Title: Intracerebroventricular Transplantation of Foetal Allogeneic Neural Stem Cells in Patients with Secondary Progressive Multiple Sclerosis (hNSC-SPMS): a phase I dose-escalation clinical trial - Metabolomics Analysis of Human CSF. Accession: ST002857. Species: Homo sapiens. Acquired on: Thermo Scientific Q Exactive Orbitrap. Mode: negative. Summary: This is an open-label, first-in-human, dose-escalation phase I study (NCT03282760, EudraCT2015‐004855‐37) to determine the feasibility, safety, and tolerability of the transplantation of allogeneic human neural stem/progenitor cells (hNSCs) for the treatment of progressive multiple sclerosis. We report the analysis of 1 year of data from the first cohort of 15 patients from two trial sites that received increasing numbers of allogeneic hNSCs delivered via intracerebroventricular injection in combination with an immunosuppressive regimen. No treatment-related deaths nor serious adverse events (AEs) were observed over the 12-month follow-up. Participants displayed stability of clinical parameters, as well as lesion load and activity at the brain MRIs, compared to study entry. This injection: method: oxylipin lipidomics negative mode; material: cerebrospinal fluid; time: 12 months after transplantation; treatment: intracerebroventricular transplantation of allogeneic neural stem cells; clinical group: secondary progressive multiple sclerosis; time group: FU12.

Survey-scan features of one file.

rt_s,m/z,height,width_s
280,423.137,4.7e4,3
280,449.098,3.7e4,2
280,242.038,3.3e4,3
280,283.994,3.2e4,3
280,475.145,3.1e4,3
280,577.086,3.0e4,3
280,182.081,2.5e4,18
280,600.110,2.5e4,3
280,179.082,2.3e4,17
280,583.119,3.4e5,2
280,241.039,2.7e5,2
280,293.704,2.1e5,3
280,573.091,1.9e5,3
280,609.347,1.8e5,2
280,429.154,1.8e5,3
280,587.366,1.6e5,2
280,327.180,1.6e5,8
280,405.193,1.3e5,3
280,292.652,9.6e4,3
280,378.157,8.5e4,3
280,537.114,6.3e4,2
280,317.037,4.9e4,3
280,627.146,4.7e4,3
280,379.189,4.2e4,2
280,419.125,3.6e4,3
280,223.376,3.5e4,3
280,377.141,3.4e4,3
280,419.208,3.3e4,2
280,438.079,3.2e4,2
280,164.895,2.8e4,18
281,505.052,1.1e5,3
281,292.661,1.0e5,2
281,393.105,9.5e4,3
281,327.191,7.2e4,8
281,523.062,6.7e4,3
281,497.141,4.6e4,3
281,641.353,4.1e4,3
281,526.315,3.9e4,2
281,399.275,3.8e4,3
281,441.110,3.0e4,3
281,461.159,2.5e4,7
281,473.180,2.4e4,2
281,243.035,2.2e4,2
281,500.278,1.9e5,2
281,527.020,7.3e4,2
281,367.216,3.2e4,3
281,568.266,2.2e4,1
281,653.302,3.9e4,3
281,367.245,3.8e4,7
282,495.049,2.7e5,2
282,299.259,1.6e5,3
282,449.043,9.3e4,3
282,485.020,6.7e4,2
282,160.892,4.0e4,19
282,614.347,2.8e4,2
283,389.041,6.1e4,5
283,259.119,4.6e4,2
283,493.070,1.8e5,3
283,157.097,3.0e4,18
283,483.041,5.4e4,2
283,327.254,2.9e4,4
284,115.919,1.9e5,18
284,476.278,1.4e5,3
284,590.347,2.9e4,2
284,509.100,2.7e4,3
285,499.072,6.5e4,3
285,411.158,4.0e4,19
285,164.926,3.3e4,18
285,116.920,2.8e4,17
285,333.138,4.1e4,4
285,379.143,2.6e4,4
286,559.039,3.4e4,3
286,451.023,3.0e4,2
286,295.032,2.2e4,3
286,271.228,1.2e5,3
286,649.089,5.6e4,2
286,434.991,2.5e4,3
287,659.118,1.5e5,2
287,526.042,3.7e4,2
287,583.029,2.8e4,3
287,527.039,2.5e4,2
287,613.113,2.4e4,2
287,479.108,2.6e4,2
287,165.066,2.6e4,12
287,493.124,1.8e5,2
287,685.116,9.7e4,1
287,443.063,6.3e4,2
287,359.048,3.8e4,1
287,471.080,3.7e4,1
288,331.053,3.3e5,3
288,313.042,2.3e5,2
288,407.085,2.2e5,2
288,339.290,8.7e4,2
288,477.075,6.2e4,1
288,671.417,6.1e4,1
288,314.042,5.2e4,1
288,743.139,5.1e4,1
288,599.060,4.5e4,1
288,166.086,3.8e4,20
288,417.071,3.5e4,1
